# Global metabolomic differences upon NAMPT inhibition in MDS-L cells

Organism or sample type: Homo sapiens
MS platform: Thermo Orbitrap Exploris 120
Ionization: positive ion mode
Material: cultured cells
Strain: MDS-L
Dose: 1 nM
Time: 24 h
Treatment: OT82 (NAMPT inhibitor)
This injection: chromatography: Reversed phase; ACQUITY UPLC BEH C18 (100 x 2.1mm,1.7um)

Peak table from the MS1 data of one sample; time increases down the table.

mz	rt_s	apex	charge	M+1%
113.035	60	2.9e4	-	-
112.520	60	7.0e4	-	-
120.027	60	3.6e4	-	-
117.982	61	2.9e4	-	-
235.960	62	3.1e4	-	-
194.118	62	9.1e4	-	-
91.028	62	1.1e5	-	-
301.474	62	5.4e4	-	-
266.884	62	2.9e4	-	-
162.058	63	7.3e4	-	-
173.078	63	6.0e4	-	-
255.232	63	5.9e4	-	-
101.012	63	7.5e4	-	-
218.139	63	6.0e4	-	-
136.062	64	9.9e4	-	-
369.352	64	4.3e4	-	-
116.962	64	8.3e4	-	-
181.026	64	5.5e4	-	-
181.996	64	2.7e4	-	-
203.008	64	3.8e4	-	-
97.534	65	3.0e4	-	-
114.027	65	3.5e4	-	-
231.916	65	1.2e5	-	-
112.520	65	6.6e4	-	-
232.980	66	5.5e4	-	-
273.891	66	3.8e4	-	-
187.959	66	3.3e4	-	-
210.933	66	8.7e4	-	-
160.076	66	3.1e4	-	-
177.477	66	2.9e4	-	-
187.058	66	2.9e4	-	-
91.006	66	2.4e5	1	9
153.998	66	6.0e4	-	-
116.053	66	2.8e4	-	-
134.973	66	4.1e4	-	-
145.035	67	9.1e4	-	-
120.027	67	4.0e4	-	-
101.012	67	6.1e4	-	-
140.071	67	2.7e4	-	-
128.042	68	3.8e4	-	-
102.536	68	4.5e4	-	-
83.536	69	1.0e5	-	-
143.040	69	9.4e4	-	-
110.542	69	1.1e5	-	-
289.966	69	4.8e4	-	-
207.985	69	4.4e4	-	-
94.546	70	2.8e4	-	-
269.138	70	9.6e4	-	-
172.996	72	3.6e4	-	-
120.027	72	3.3e4	-	-
112.520	72	8.9e4	-	-
101.012	72	8.8e4	-	-
148.958	72	2.9e4	-	-
235.960	72	2.8e4	-	-
71.029	72	6.3e4	-	-
77.001	72	3.1e4	-	-
89.002	72	2.8e4	-	-
87.506	72	2.8e4	-	-
283.263	73	6.4e4	-	-
167.055	73	3.7e4	-	-
98.016	73	3.1e4	-	-
101.012	73	8.3e4	-	-
112.520	73	6.8e4	-	-
119.029	73	4.0e4	-	-
155.993	73	3.6e4	-	-
89.011	73	3.0e4	-	-
77.500	73	3.0e4	-	-
157.085	73	3.0e4	-	-
405.239	74	1.2e5	-	-
133.905	74	5.5e4	-	-
92.522	74	4.8e4	-	-
73.532	74	1.5e5	-	-
84.081	74	1.1e5	-	-
119.029	74	4.0e4	-	-
173.960	74	2.9e4	-	-
128.107	74	2.7e4	-	-
281.248	74	2.8e4	-	-
593.158	74	2.8e4	-	-
170.488	74	2.8e4	-	-
88.004	75	7.1e4	-	-
113.029	75	3.1e4	-	-
101.012	75	1.1e5	-	-
112.520	75	6.6e4	-	-
146.053	75	5.3e4	-	-
92.504	75	4.7e4	-	-
82.022	75	4.5e4	-	-
185.989	75	3.1e4	-	-
131.082	75	3.0e4	-	-
88.023	76	1.1e5	-	-
99.531	76	3.0e5	-	-
112.021	76	3.2e4	-	-
170.469	76	3.1e4	-	-
83.086	77	5.4e4	-	-
165.983	77	4.2e4	-	-
146.981	77	2.8e4	-	-
73.065	77	5.7e4	-	-
445.120	77	5.7e4	-	-
177.974	78	2.9e4	-	-
70.013	79	4.2e5	-	-
114.972	79	3.2e5	-	-
130.905	79	9.5e4	-	-
224.988	79	4.2e4	-	-
467.801	79	1.6e5	-	-
297.082	79	1.4e5	-	-
112.519	79	6.0e4	-	-
119.029	79	4.0e4	-	-
138.980	79	2.7e4	-	-
122.068	80	4.8e4	-	-
85.029	80	3.6e4	-	-
173.081	80	2.7e4	-	-
69.070	80	5.0e4	-	-
299.258	80	3.0e4	-	-
264.381	80	2.8e4	-	-
113.528	80	1.1e5	-	-
101.020	80	3.3e4	-	-
331.916	80	3.2e4	-	-
113.029	80	2.8e4	-	-
156.102	80	2.8e4	-	-
200.972	80	3.1e5	1	8
119.528	80	1.5e5	-	-
148.019	80	6.1e4	-	-
102.553	80	4.3e4	-	-
120.027	80	3.6e4	-	-
112.528	81	3.8e5	-	-
91.505	81	2.4e5	-	-
109.023	81	1.9e5	-	-
108.518	81	1.7e5	-	-
231.970	81	1.1e5	-	-
140.962	81	8.9e4	-	-
287.889	81	7.8e4	-	-
90.005	81	7.3e4	-	-
119.029	81	7.2e4	-	-
120.526	81	7.0e4	-	-
96.961	81	6.9e4	-	-
102.509	81	6.3e4	-	-
294.863	81	6.1e4	-	-
114.964	81	5.7e4	-	-
183.986	81	5.7e4	-	-
83.039	81	5.2e4	-	-
152.995	81	4.8e4	-	-
133.927	81	4.8e4	-	-
155.994	81	4.8e4	-	-
188.000	81	4.3e4	-	-
241.884	81	4.2e4	-	-
259.894	81	3.9e4	-	-
456.168	81	3.5e4	-	-
208.954	81	3.2e4	-	-
77.001	81	3.1e4	-	-
318.887	81	3.1e4	-	-
318.908	81	3.0e4	-	-
172.996	81	2.9e4	-	-
173.985	81	2.8e4	-	-
111.530	81	2.7e4	-	-
90.009	81	4.9e5	-	-
125.986	81	2.4e5	-	-
99.011	81	1.7e5	-	-
180.990	81	1.6e5	-	-
112.967	81	9.4e4	-	-
276.897	81	9.1e4	-	-
109.515	81	6.7e4	-	-
86.506	81	5.6e4	-	-
135.907	81	5.5e4	-	-
246.954	81	5.1e4	-	-
87.506	81	3.5e4	-	-
89.011	81	2.8e4	-	-
88.509	81	4.7e5	-	-
68.993	81	3.2e5	-	-
101.509	81	2.4e5	-	-
186.981	81	2.2e5	-	-
107.020	81	1.0e5	-	-
330.163	81	8.7e4	-	-
244.957	81	7.4e4	-	-
181.988	81	6.9e4	-	-
112.520	81	6.7e4	-	-
129.055	81	6.5e4	-	-
172.006	81	5.5e4	-	-
282.910	81	5.5e4	-	-
125.964	81	5.0e4	-	-
86.006	81	4.7e4	-	-
155.975	81	4.6e4	-	-
129.979	81	4.6e4	-	-
187.962	81	3.6e4	-	-
135.970	81	3.4e4	-	-
190.944	81	3.3e4	-	-
173.960	81	3.1e4	-	-
117.982	81	3.0e4	-	-
69.994	81	3.0e4	-	-
164.946	81	2.8e4	-	-
198.925	81	2.8e4	-	-
99.013	81	4.0e5	-	-
110.522	81	3.1e5	-	-
203.931	81	2.6e5	-	-
221.941	81	2.2e5	-	-
170.096	81	1.9e5	-	-
205.928	81	1.9e5	-	-
101.096	81	1.7e5	-	-
139.963	81	1.7e5	-	-
90.007	81	1.7e5	-	-
185.965	81	1.7e5	-	-
103.039	81	1.7e5	-	-
131.930	81	1.6e5	-	-
111.969	81	1.5e5	-	-
105.520	81	1.5e5	-	-
144.938	81	1.4e5	-	-
223.938	81	1.4e5	-	-
149.940	81	1.4e5	-	-
213.960	81	1.3e5	-	-
110.520	81	1.1e5	-	-
239.952	81	1.0e5	-	-
143.997	81	9.9e4	-	-
78.999	81	9.2e4	-	-
130.008	81	8.1e4	-	-
200.000	81	7.6e4	-	-
157.974	81	7.4e4	-	-
162.949	81	7.4e4	-	-
142.959	81	7.1e4	-	-
110.519	81	6.7e4	-	-
241.949	81	6.6e4	-	-
304.892	81	6.5e4	-	-
215.957	81	6.5e4	-	-
114.526	81	5.9e4	-	-
91.009	81	5.3e4	-	-
98.016	81	5.0e4	-	-
163.965	81	4.8e4	-	-
79.997	81	4.6e4	-	-
145.954	81	4.5e4	-	-
151.937	81	4.4e4	-	-
233.967	81	4.4e4	-	-
158.972	81	4.3e4	-	-
146.935	81	4.2e4	-	-
117.530	81	3.8e4	-	-
127.979	81	3.6e4	-	-
188.979	81	3.5e4	-	-
113.030	81	3.4e4	-	-
249.939	81	3.4e4	-	-
204.931	81	3.2e4	-	-
271.894	81	3.2e4	-	-
89.002	81	3.1e4	-	-
97.969	81	3.1e4	-	-
305.900	81	3.0e4	-	-
280.900	81	3.0e4	-	-
97.029	81	3.0e4	-	-
84.960	81	2.8e4	-	-
308.858	81	2.8e4	-	-
79.520	81	2.7e4	-	-
100.014	82	2.7e5	-	-
131.904	82	1.2e5	-	-
150.014	82	7.7e4	-	-
105.016	82	4.9e4	-	-
146.980	82	4.5e4	-	-
87.506	82	4.3e4	-	-
85.065	82	3.4e4	-	-
79.498	82	3.2e4	-	-
149.988	82	2.9e4	-	-
160.971	82	2.7e4	-	-
180.915	82	2.7e4	-	-
135.081	82	7.9e4	-	-
107.518	82	5.2e4	-	-
201.973	82	3.8e4	-	-
95.044	82	3.0e4	-	-
87.081	82	3.6e5	-	-
140.071	82	3.0e4	-	-
361.222	83	1.9e5	-	-
179.064	83	3.2e4	-	-
483.817	83	3.2e4	-	-
112.520	83	7.1e4	-	-
97.992	83	3.3e4	-	-
371.101	83	3.3e4	-	-
158.003	83	3.6e5	-	-
176.013	83	8.8e4	-	-
199.996	83	3.1e4	-	-
160.966	83	2.9e4	-	-
119.029	83	3.1e4	-	-
112.021	83	3.1e4	-	-
135.945	84	3.7e4	-	-
146.982	84	3.3e4	-	-
79.021	84	2.9e4	-	-
246.370	84	2.9e4	-	-
283.370	84	3.4e4	-	-
112.520	84	6.1e4	-	-
299.062	84	5.4e4	-	-
91.028	85	1.4e5	-	-
99.044	85	8.6e4	-	-
110.060	85	5.3e4	-	-
117.935	85	4.9e4	-	-
154.475	85	4.0e4	-	-
486.813	85	2.8e4	-	-
221.154	85	2.8e4	-	-
167.013	85	1.0e5	-	-
87.044	85	4.1e4	-	-
167.090	85	1.5e5	-	-
157.086	85	2.9e4	-	-
112.520	86	6.4e4	-	-
128.019	86	4.8e4	-	-
198.001	86	4.0e4	-	-
133.050	86	3.2e4	-	-
104.542	86	9.5e4	-	-
120.027	86	3.5e4	-	-
170.488	86	3.3e4	-	-
120.081	86	2.0e5	-	-
133.068	86	2.7e4	-	-
99.034	87	4.4e4	-	-
151.035	87	8.1e4	-	-
259.402	87	7.5e4	-	-
156.066	87	3.4e4	-	-
246.370	87	4.4e4	-	-
465.806	88	2.7e4	-	-
132.004	88	4.1e4	-	-
181.996	88	2.8e4	-	-
343.212	89	3.7e5	1	23
139.982	89	5.6e4	-	-
128.904	89	1.3e5	-	-
120.089	89	7.2e4	-	-
298.082	89	3.4e4	-	-
120.024	89	6.7e4	-	-
101.012	89	6.4e4	-	-
146.982	90	3.0e4	-	-
107.518	90	3.0e4	-	-
162.998	91	7.8e4	-	-
101.012	91	6.0e4	-	-
269.211	91	3.8e4	-	-
91.054	93	3.5e4	-	-
83.038	94	7.9e4	-	-
111.044	94	3.3e4	-	-
189.008	94	3.0e4	-	-
271.894	94	2.7e4	-	-
255.376	95	1.2e5	-	-
252.886	95	4.4e4	-	-
264.381	95	3.7e4	-	-
172.996	95	3.3e4	-	-
177.975	95	3.3e4	-	-
112.039	95	3.1e4	-	-
114.972	95	3.1e5	-	-
236.939	95	1.8e5	-	-
254.949	95	9.1e4	-	-
101.012	95	6.9e4	-	-
226.954	95	5.8e4	-	-
208.944	95	5.3e4	-	-
261.891	95	4.3e4	-	-
254.378	95	3.4e4	-	-
158.081	95	6.1e4	-	-
285.400	95	2.9e4	-	-
110.522	96	1.1e5	-	-
163.060	96	4.1e4	-	-
223.064	97	1.0e5	-	-
112.520	97	5.3e4	-	-
120.027	97	3.2e4	-	-
606.921	97	5.4e4	-	-
270.910	97	3.1e4	-	-
441.189	97	3.8e4	-	-
86.060	97	2.9e4	-	-
186.076	98	4.0e4	-	-
117.055	99	8.8e4	-	-
183.988	99	4.0e4	-	-
100.040	99	5.4e4	-	-
120.027	99	3.0e4	-	-
126.055	99	1.5e5	-	-
115.039	99	1.2e5	-	-
110.522	99	8.1e4	-	-
127.039	100	4.9e5	-	-
113.060	100	4.6e4	-	-
101.060	100	5.1e4	-	-
141.055	100	2.9e4	-	-
100.014	100	1.8e5	-	-
259.154	100	4.2e4	-	-
183.988	101	3.8e4	-	-
187.096	101	3.2e4	-	-
182.081	101	3.0e4	-	-
464.081	101	2.7e4	-	-
194.118	102	3.3e5	-	-
124.039	102	1.3e5	-	-
79.021	102	2.8e4	-	-
210.112	102	5.5e4	-	-
140.071	102	3.0e4	-	-
143.034	103	1.1e5	-	-
183.988	103	3.3e4	-	-
247.167	103	4.7e5	-	-
242.100	103	1.3e5	-	-
128.071	103	8.1e4	-	-
129.055	103	5.8e4	-	-
127.075	103	3.0e4	-	-
173.078	103	2.5e5	-	-
316.804	103	1.0e5	-	-
273.097	103	8.0e4	-	-
101.012	103	6.6e4	-	-
208.133	103	5.4e4	-	-
151.096	103	3.8e4	-	-
86.097	103	3.7e4	-	-
178.123	103	6.8e4	-	-
243.183	104	8.2e4	-	-
184.058	104	6.0e4	-	-
100.112	104	5.2e4	-	-
150.458	104	3.6e4	-	-
184.961	104	1.1e5	-	-
273.891	104	9.7e4	-	-
256.850	104	9.0e4	-	-
128.951	104	8.4e4	-	-
148.958	104	7.5e4	-	-
302.196	104	6.6e4	-	-
230.140	104	6.4e4	-	-
